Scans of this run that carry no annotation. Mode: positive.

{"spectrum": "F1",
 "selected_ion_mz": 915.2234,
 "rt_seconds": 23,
 "moz": [623.136, 331.050, 624.143, 625.136, 332.053, 337.063, 293.099, 349.054, 333.049, 160.064, 629.157, 287.055],
 "intensity": [999, 693, 217, 118, 105, 102, 69, 65, 40, 39, 37, 36]}

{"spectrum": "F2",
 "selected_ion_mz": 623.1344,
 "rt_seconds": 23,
 "moz": [331.048, 623.138, 540.008, 349.059, 332.061, 287.055, 558.014, 541.006, 305.065, 477.989, 225.058, 229.924, 243.067, 415.974, 476.003, 333.056],
 "intensity": [999, 455, 225, 216, 156, 151, 84, 74, 70, 56, 50, 49, 49, 45, 45, 42]}

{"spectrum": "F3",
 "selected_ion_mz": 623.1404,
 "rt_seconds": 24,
 "moz": [331.047, 623.137, 540.004, 287.055, 455.988, 332.052, 393.973, 477.987, 558.013, 349.062, 305.069, 333.056, 413.978, 475.993, 243.066, 309.948, 541.013, 228.910, 351.962, 225.056, 331.954, 207.046, 352.946, 269.044],
 "intensity": [999, 897, 344, 281, 150, 150, 140, 131, 105, 105, 88, 77, 61, 57, 54, 50, 50, 48, 46, 46, 45, 41, 39, 37]}

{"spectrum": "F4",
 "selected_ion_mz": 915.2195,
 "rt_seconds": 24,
 "moz": [623.137, 331.050, 624.141, 337.061, 332.049, 349.060, 629.151, 315.079, 625.136, 287.056, 269.043, 333.050],
 "intensity": [999, 871, 355, 116, 112, 108, 64, 62, 54, 51, 46, 37]}

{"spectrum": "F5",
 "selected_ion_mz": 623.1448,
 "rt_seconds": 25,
 "moz": [331.048, 623.138, 540.004, 349.056, 287.057, 558.011, 393.970, 477.985, 331.955, 332.055, 475.994, 269.043, 225.933, 289.944, 243.066],
 "intensity": [999, 827, 288, 162, 157, 139, 104, 102, 92, 83, 76, 74, 72, 65, 46]}

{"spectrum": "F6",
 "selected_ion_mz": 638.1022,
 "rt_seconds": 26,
 "moz": [293.099, 160.062, 294.106, 247.091, 132.067, 249.118, 294.154, 293.061, 110.967, 316.086, 277.036, 638.103, 349.027],
 "intensity": [999, 429, 231, 85, 69, 69, 61, 56, 52, 52, 44, 41, 38]}

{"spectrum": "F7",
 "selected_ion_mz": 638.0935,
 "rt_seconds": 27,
 "moz": [293.102, 294.105, 160.062, 295.103],
 "intensity": [999, 154, 127, 56]}

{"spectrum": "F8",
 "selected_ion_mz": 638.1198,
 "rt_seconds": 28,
 "moz": [293.100, 160.063, 294.103, 496.080, 132.066, 315.083, 331.056, 294.299, 337.059, 295.100, 291.936],
 "intensity": [999, 294, 233, 99, 87, 67, 57, 53, 50, 44, 36]}

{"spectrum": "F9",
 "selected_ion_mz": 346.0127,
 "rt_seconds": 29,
 "moz": [302.022, 154.020, 261.023, 301.992, 114.054, 175.129, 206.985, 259.038, 229.006, 99.087, 185.095, 127.980, 143.975, 186.046, 214.011, 258.996, 258.028, 198.014, 303.021, 166.983],
 "intensity": [999, 211, 184, 177, 140, 126, 126, 126, 119, 116, 112, 106, 106, 99, 75, 75, 72, 65, 65, 55]}

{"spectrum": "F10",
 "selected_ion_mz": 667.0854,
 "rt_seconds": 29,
 "moz": [622.029, 375.006, 623.039, 315.085, 478.078, 647.106, 511.432, 335.968, 540.997, 248.096, 376.015, 333.040, 624.036, 206.960, 317.093, 331.051, 411.011, 349.962, 293.087, 621.896, 540.002, 620.066, 316.084],
 "intensity": [999, 272, 181, 152, 122, 98, 93, 83, 78, 73, 71, 69, 64, 61, 54, 54, 54, 51, 49, 49, 47, 42, 39]}

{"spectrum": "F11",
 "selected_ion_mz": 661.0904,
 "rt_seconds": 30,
 "moz": [315.083, 661.082, 528.052, 337.069, 316.093, 470.063, 331.058, 293.100, 230.003, 371.007, 545.986, 512.865, 521.057, 267.033, 485.898, 572.074, 317.085, 433.454, 474.043],
 "intensity": [999, 723, 128, 110, 103, 103, 97, 85, 79, 74, 70, 65, 65, 63, 63, 58, 54, 45, 45]}

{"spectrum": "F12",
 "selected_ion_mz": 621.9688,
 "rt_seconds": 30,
 "moz": [331.045, 540.002, 415.975, 558.018, 332.055, 393.966, 309.945, 287.056, 248.923, 475.990, 243.069, 351.967, 477.980, 349.049, 227.927, 247.937, 559.005, 267.937, 374.017, 455.918, 305.074, 248.977],
 "intensity": [999, 421, 217, 171, 150, 144, 101, 99, 88, 77, 67, 67, 66, 58, 57, 56, 56, 55, 51, 51, 49, 47]}

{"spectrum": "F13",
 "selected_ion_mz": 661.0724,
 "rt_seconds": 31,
 "moz": [315.080, 661.077, 316.088, 317.057, 528.052, 370.260, 474.038, 375.028, 369.003, 472.132, 520.045, 546.067, 314.003, 317.003, 488.057, 320.057, 374.967],
 "intensity": [999, 780, 360, 165, 89, 85, 80, 78, 71, 66, 61, 54, 52, 52, 52, 38, 38]}

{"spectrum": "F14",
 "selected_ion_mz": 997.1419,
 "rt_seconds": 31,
 "moz": [315.081, 316.086, 704.057, 689.096, 705.055, 708.021, 701.177, 249.854, 381.026, 629.056, 667.051, 708.091, 293.097, 686.061, 706.822, 917.516, 711.069, 802.932, 703.040, 864.155, 975.189, 721.033],
 "intensity": [999, 186, 181, 151, 103, 83, 75, 73, 70, 63, 63, 63, 60, 58, 58, 55, 53, 53, 50, 50, 43, 40]}

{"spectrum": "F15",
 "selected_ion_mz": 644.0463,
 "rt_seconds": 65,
 "moz": [364.751, 446.809, 311.023, 437.916, 526.762, 510.928],
 "intensity": [999, 768, 640, 461, 435, 410]}

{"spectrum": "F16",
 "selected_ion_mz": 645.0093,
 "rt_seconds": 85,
 "moz": [499.953, 542.807, 229.100, 132.988, 595.847, 158.967, 613.761, 621.742, 642.689],
 "intensity": [999, 845, 794, 743, 666, 640, 615, 563, 563]}

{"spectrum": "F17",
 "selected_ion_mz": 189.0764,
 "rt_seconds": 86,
 "moz": [146.062, 170.059, 144.081, 189.074, 118.064, 117.060, 84.959, 141.961, 145.075, 115.059, 142.069, 147.063, 143.072],
 "intensity": [999, 345, 276, 234, 167, 117, 96, 96, 93, 74, 74, 61, 45]}

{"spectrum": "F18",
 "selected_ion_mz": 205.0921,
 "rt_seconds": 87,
 "moz": [188.072, 146.062, 132.083, 144.083, 189.075],
 "intensity": [999, 322, 72, 71, 59]}

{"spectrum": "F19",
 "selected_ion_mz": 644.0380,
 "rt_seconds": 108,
 "moz": [452.862, 90.977, 354.960, 538.834, 158.964, 232.902, 305.262, 414.848],
 "intensity": [999, 948, 794, 692, 666, 615, 564, 461]}

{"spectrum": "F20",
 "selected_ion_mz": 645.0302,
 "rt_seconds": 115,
 "moz": [430.992, 523.002, 432.888, 545.997, 355.087, 519.892, 402.968, 611.898, 458.808, 525.020, 335.836],
 "intensity": [999, 719, 596, 561, 491, 456, 421, 385, 368, 368, 333]}

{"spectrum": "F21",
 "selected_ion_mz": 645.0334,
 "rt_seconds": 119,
 "moz": [524.992, 386.865, 286.978, 311.296, 538.851, 579.889, 358.968, 555.517, 380.893, 450.915, 590.877, 628.258, 509.257, 175.041, 389.914, 406.905],
 "intensity": [999, 899, 874, 824, 774, 699, 674, 649, 550, 550, 524, 524, 475, 450, 450, 425]}

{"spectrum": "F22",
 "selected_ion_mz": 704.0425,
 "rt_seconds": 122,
 "moz": [644.007, 249.030, 338.980, 420.822, 542.781, 562.945, 175.036, 340.976, 561.010, 574.064, 645.008, 403.086, 586.903, 536.875],
 "intensity": [999, 139, 104, 101, 98, 92, 86, 86, 86, 68, 68, 62, 56, 53]}

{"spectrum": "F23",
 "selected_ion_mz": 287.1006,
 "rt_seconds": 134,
 "moz": [287.104, 270.075, 124.060, 265.069, 123.051, 169.056, 280.921, 265.260, 230.141],
 "intensity": [999, 111, 103, 92, 84, 79, 63, 53, 42]}

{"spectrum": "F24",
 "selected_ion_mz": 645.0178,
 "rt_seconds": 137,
 "moz": [144.068, 432.158, 282.853, 574.256, 560.979, 585.941, 392.845, 447.907, 513.981, 578.769, 567.757, 596.913, 298.967, 518.017, 303.319, 533.757, 284.859, 502.950, 390.929, 600.928],
 "intensity": [999, 904, 880, 880, 713, 690, 666, 642, 642, 642, 618, 618, 595, 595, 523, 500, 476, 476, 404, 404]}

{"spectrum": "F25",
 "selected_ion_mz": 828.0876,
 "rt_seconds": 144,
 "moz": [828.098, 825.410, 644.003, 810.229, 792.302, 804.587, 813.549, 826.264, 810.442, 782.445, 650.256, 408.218, 825.567, 769.386, 776.259, 572.778, 814.556, 820.324, 778.025, 438.714, 644.324, 643.625, 689.039, 749.331, 712.685, 751.149, 818.897, 480.966],
 "intensity": [999, 798, 510, 409, 369, 349, 342, 335, 329, 315, 309, 288, 288, 282, 275, 262, 262, 262, 255, 248, 248, 235, 235, 235, 228, 228, 228, 215]}

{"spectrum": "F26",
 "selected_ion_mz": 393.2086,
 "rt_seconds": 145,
 "moz": [366.412, 334.984, 387.249, 82.946, 149.022, 314.902],
 "intensity": [999, 940, 911, 881, 852, 852]}

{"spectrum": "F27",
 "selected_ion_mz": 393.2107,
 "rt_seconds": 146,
 "moz": [393.211, 368.125, 307.246, 295.941, 391.003, 300.812, 238.943, 253.140, 357.024, 220.866],
 "intensity": [999, 125, 105, 102, 96, 93, 88, 85, 59, 45]}

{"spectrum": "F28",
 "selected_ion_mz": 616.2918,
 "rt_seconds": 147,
 "moz": [477.992, 616.291, 507.046, 597.032, 608.324, 555.278, 175.069, 203.094, 333.948, 341.114, 610.648, 506.596, 220.066, 540.007, 158.965, 289.941, 320.890, 384.149, 315.994, 596.883, 610.963, 500.878, 429.989, 267.933, 491.166, 470.928],
 "intensity": [999, 916, 833, 766, 766, 749, 716, 566, 566, 566, 533, 516, 500, 466, 433, 416, 416, 416, 400, 400, 383, 316, 300, 283, 283, 266]}

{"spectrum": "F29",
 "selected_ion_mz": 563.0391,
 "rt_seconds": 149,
 "moz": [293.017, 337.837, 342.841, 423.419, 559.196, 279.059, 311.023, 444.970, 294.030, 314.996, 209.792, 295.014],
 "intensity": [999, 214, 98, 95, 95, 79, 79, 79, 76, 76, 63, 54]}

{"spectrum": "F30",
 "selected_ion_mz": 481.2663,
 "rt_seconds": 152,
 "moz": [481.268, 385.878, 377.102, 285.186, 292.995, 381.007, 350.169, 316.932, 422.820, 159.097, 322.860, 340.007, 454.947, 326.826],
 "intensity": [999, 165, 144, 114, 108, 108, 93, 84, 84, 81, 78, 78, 75, 54]}

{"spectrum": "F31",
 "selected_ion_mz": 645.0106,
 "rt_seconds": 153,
 "moz": [645.020, 584.814, 642.927, 339.075, 488.852, 540.796, 500.917, 521.020, 567.790, 372.923, 404.705, 500.881, 586.872, 566.829, 563.928, 411.794, 497.323, 214.118, 526.878, 617.720, 512.841, 270.146, 640.917, 394.799, 426.835],
 "intensity": [999, 540, 377, 367, 357, 357, 336, 336, 336, 326, 326, 326, 326, 306, 296, 285, 275, 245, 245, 245, 234, 224, 224, 183, 173]}

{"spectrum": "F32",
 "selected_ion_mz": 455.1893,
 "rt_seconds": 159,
 "moz": [239.090, 263.140, 370.193, 312.678, 350.177, 264.138, 408.113, 97.079, 239.955, 398.889, 157.098, 371.207, 438.254, 84.046, 192.115, 241.089, 407.247, 370.692, 408.253, 452.733, 240.098, 166.155, 377.158, 260.127, 310.949, 448.226, 217.132, 99.985],
 "intensity": [999, 280, 156, 139, 134, 127, 117, 107, 83, 80, 78, 78, 78, 76, 73, 73, 71, 68, 68, 68, 66, 63, 63, 61, 61, 58, 54, 51]}

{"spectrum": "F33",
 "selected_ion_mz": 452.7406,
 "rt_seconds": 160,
 "moz": [263.140, 264.144, 239.091, 322.178, 361.693, 157.095, 254.167, 321.676, 370.205, 313.150, 120.081, 409.243, 452.739, 319.189, 350.170, 417.680, 370.711, 112.075, 443.729, 250.141, 347.700, 372.177, 408.233, 312.666, 426.962, 434.709, 99.076, 433.221],
 "intensity": [999, 422, 241, 227, 212, 201, 201, 155, 152, 146, 144, 141, 138, 132, 132, 112, 106, 100, 100, 98, 98, 98, 98, 95, 95, 95, 92, 92]}

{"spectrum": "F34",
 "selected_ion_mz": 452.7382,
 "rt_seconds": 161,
 "moz": [263.140, 264.143, 443.738, 350.174, 361.695, 370.196, 312.693, 370.702, 210.151, 194.121, 409.233, 193.152, 120.081, 448.979, 365.219, 405.231, 347.203, 192.115, 399.820, 227.779, 322.170, 139.084, 380.218, 382.918, 226.195, 408.227, 116.069, 233.049],
 "intensity": [999, 224, 170, 146, 125, 78, 76, 76, 73, 69, 66, 64, 63, 63, 61, 61, 60, 58, 58, 55, 55, 54, 54, 54, 52, 52, 51, 51]}

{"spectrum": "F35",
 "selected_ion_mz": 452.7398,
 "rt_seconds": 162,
 "moz": [263.141, 370.191, 185.099, 239.095, 264.145, 264.166, 331.980, 200.927, 208.821, 252.146, 83.019, 408.238, 263.099, 279.950, 241.039, 357.203, 321.676, 322.671, 363.209, 443.726, 350.171, 424.098, 258.915, 379.056, 389.181, 260.910, 265.887, 278.960],
 "intensity": [999, 199, 171, 160, 144, 119, 110, 108, 102, 102, 99, 99, 97, 97, 91, 91, 88, 88, 88, 88, 83, 83, 80, 77, 77, 75, 75, 66]}

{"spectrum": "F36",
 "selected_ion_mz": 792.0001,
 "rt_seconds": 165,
 "moz": [791.995, 263.136, 579.073, 656.252, 195.074, 425.188, 577.274, 705.344, 82.949, 654.410, 742.399, 730.815, 183.078, 660.360, 421.695, 789.331, 421.171, 488.820, 630.498, 741.645, 665.284, 443.227, 328.185, 350.163, 548.717, 698.744, 764.357, 371.108],
 "intensity": [999, 143, 120, 107, 105, 99, 99, 99, 97, 97, 94, 89, 87, 87, 84, 84, 82, 82, 82, 82, 79, 76, 74, 71, 69, 69, 69, 66]}

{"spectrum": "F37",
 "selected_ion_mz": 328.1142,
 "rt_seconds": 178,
 "moz": [328.115, 150.092, 180.042, 230.916, 250.110, 297.143, 280.106, 188.991, 151.099, 309.212, 135.077, 271.142, 313.087, 283.112, 305.191],
 "intensity": [999, 148, 89, 78, 72, 64, 56, 52, 49, 46, 45, 37, 30, 29, 27]}

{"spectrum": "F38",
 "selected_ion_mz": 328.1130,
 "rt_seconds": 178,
 "moz": [328.112, 120.085, 237.972, 132.988, 81.993, 310.281, 149.072, 295.134, 269.132, 254.124, 264.079, 239.057, 281.828, 288.952, 267.162, 280.111, 205.024, 157.066, 272.964],
 "intensity": [999, 126, 109, 97, 92, 90, 87, 87, 78, 73, 70, 65, 63, 63, 61, 61, 58, 51, 51]}

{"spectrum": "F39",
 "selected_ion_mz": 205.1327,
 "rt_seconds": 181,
 "moz": [205.134, 178.121, 144.993, 133.963],
 "intensity": [999, 109, 50, 44]}

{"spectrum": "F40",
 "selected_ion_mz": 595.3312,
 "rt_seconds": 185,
 "moz": [470.271, 471.265, 500.909, 530.277, 245.856, 472.281, 475.456, 517.659, 556.925, 593.165, 345.182, 350.984, 499.550, 239.118, 403.814, 520.852, 286.166, 344.174, 400.771, 408.848, 521.686, 423.027, 272.153, 592.122, 347.051, 90.088, 507.982, 511.191],
 "intensity": [999, 659, 556, 556, 522, 500, 488, 477, 477, 431, 420, 397, 386, 375, 375, 352, 340, 340, 340, 340, 340, 318, 295, 295, 284, 272, 272, 261]}

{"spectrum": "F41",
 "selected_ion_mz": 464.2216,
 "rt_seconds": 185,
 "moz": [464.219, 297.128, 271.106, 298.125, 223.125, 288.174, 296.904, 352.868, 111.962, 261.026, 409.994, 387.189, 330.863, 254.204, 237.101, 253.137, 314.964, 433.047, 419.199, 331.156, 181.105, 242.135, 357.983, 360.817, 404.189, 434.166, 390.850, 418.134],
 "intensity": [999, 478, 221, 210, 128, 89, 89, 87, 84, 84, 84, 80, 78, 76, 74, 69, 65, 65, 63, 61, 58, 56, 56, 56, 56, 56, 54, 50]}

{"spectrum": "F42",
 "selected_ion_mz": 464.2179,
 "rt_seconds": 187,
 "moz": [464.219, 297.126, 288.161, 331.031, 303.034, 287.933, 317.841, 386.838, 422.666, 427.999, 89.058, 239.090, 309.843, 203.989, 239.114, 283.146, 448.243, 354.894, 418.915, 270.113, 230.046, 447.231, 298.133, 268.063, 274.130, 332.174, 342.963, 269.136],
 "intensity": [999, 176, 39, 29, 28, 27, 27, 26, 26, 26, 25, 23, 23, 23, 22, 21, 21, 21, 21, 20, 19, 19, 17, 17, 17, 17, 17, 16]}

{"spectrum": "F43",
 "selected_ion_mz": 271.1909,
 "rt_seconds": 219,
 "moz": [271.190, 196.120, 211.929, 93.055, 256.255, 255.157, 109.101, 268.872, 106.087, 256.278, 185.135],
 "intensity": [999, 66, 42, 38, 38, 36, 31, 28, 25, 25, 23]}

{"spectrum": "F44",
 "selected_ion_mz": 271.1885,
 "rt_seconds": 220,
 "moz": [222.130, 170.989, 247.849, 256.266, 261.965, 121.073, 232.848],
 "intensity": [999, 880, 832, 785, 761, 666, 428]}

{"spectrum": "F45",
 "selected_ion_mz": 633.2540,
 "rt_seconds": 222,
 "moz": [633.259, 300.142, 299.142, 427.154, 327.139, 301.147, 429.168, 482.583, 179.080, 326.126, 335.125, 463.755, 455.314, 417.842, 459.360, 502.350, 439.192, 573.369, 147.115, 148.077, 265.095, 428.150, 585.305, 631.054, 187.090, 255.114, 272.123, 301.117],
 "intensity": [999, 310, 305, 305, 247, 131, 131, 126, 113, 92, 92, 92, 89, 87, 87, 87, 84, 84, 82, 82, 82, 82, 82, 79, 76, 76, 76, 76]}

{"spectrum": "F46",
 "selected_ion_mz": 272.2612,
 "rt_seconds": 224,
 "moz": [254.251, 272.262, 255.253, 178.006, 86.063, 142.127, 256.889, 201.862],
 "intensity": [999, 688, 171, 50, 45, 45, 36, 32]}

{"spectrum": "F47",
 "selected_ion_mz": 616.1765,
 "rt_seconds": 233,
 "moz": [616.179, 557.159, 614.177, 498.155, 559.180, 468.111, 299.100, 480.181, 540.008, 595.984, 599.243, 475.150, 480.222, 520.880, 393.967, 415.973, 499.158, 558.164, 493.007, 300.859, 329.955, 613.348, 518.772, 212.914, 323.820, 493.070, 539.136, 541.769],
 "intensity": [999, 166, 90, 87, 86, 63, 55, 51, 50, 50, 47, 46, 46, 46, 44, 44, 44, 44, 43, 42, 42, 40, 39, 37, 37, 37, 37, 37]}

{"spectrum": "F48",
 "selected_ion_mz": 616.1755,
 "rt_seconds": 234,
 "moz": [616.176, 557.166, 614.176, 499.151, 498.150, 558.172, 287.140, 559.183, 301.122, 413.973, 582.230, 349.966, 559.023, 601.269, 241.096, 473.135, 131.081, 374.757, 470.769, 336.872, 539.200, 279.342, 435.778, 572.252, 195.092, 480.206, 508.053, 525.228],
 "intensity": [999, 211, 117, 78, 70, 59, 37, 27, 24, 22, 22, 20, 19, 18, 17, 17, 16, 15, 15, 15, 15, 14, 14, 14, 14, 14, 14, 14]}

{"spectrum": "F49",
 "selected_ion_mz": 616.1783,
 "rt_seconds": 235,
 "moz": [616.179, 557.167, 498.149, 558.175, 614.185, 559.167, 499.153, 497.149, 519.158, 316.856, 543.154, 455.100, 206.967, 457.242, 584.275, 494.000, 332.209, 467.429, 564.716, 411.190, 500.146, 398.964, 452.161, 297.140, 600.051, 335.065, 261.155, 331.983],
 "intensity": [999, 216, 122, 62, 51, 33, 25, 21, 14, 14, 13, 12, 11, 11, 11, 10, 10, 10, 10, 10, 10, 9, 9, 9, 9, 9, 9, 9]}

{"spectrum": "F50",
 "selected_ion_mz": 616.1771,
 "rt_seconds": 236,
 "moz": [616.179, 557.165, 614.181, 498.153, 558.167, 555.169, 498.073, 499.150, 553.175, 500.165, 559.176, 294.982, 228.906, 244.918, 456.092, 541.144, 614.391, 158.024, 231.824, 304.910, 345.977, 613.188, 208.964, 299.138, 309.955, 539.150, 495.139, 593.013],
 "intensity": [999, 165, 75, 68, 61, 31, 11, 9, 9, 8, 8, 7, 6, 6, 6, 6, 6, 6, 6, 6, 6, 6, 6, 6, 6, 6, 6, 6]}

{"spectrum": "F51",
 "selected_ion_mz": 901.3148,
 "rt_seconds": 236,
 "moz": [616.180, 863.251, 878.495, 617.184, 286.110, 772.399, 120.080, 855.833, 308.204, 618.181, 746.877, 635.337, 745.941, 217.140, 819.459, 226.123, 587.297, 654.369, 883.106, 602.316, 535.817, 606.921, 669.888, 727.274, 470.767, 857.941, 481.265, 673.351],
 "intensity": [999, 158, 158, 120, 96, 94, 88, 86, 77, 75, 73, 69, 69, 68, 68, 64, 64, 64, 64, 62, 60, 60, 60, 58, 56, 54, 53, 53]}

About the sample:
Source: Homo sapiens
MS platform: maXis
Preparation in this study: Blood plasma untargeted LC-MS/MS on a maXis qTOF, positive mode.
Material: blood plasma
Treatment: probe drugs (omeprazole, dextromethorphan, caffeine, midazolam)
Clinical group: before antibiotics
Time: 120 min after dosing
Method: LC-MS/MS positive mode maXis
Data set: INN - Drug Metabolism Blood
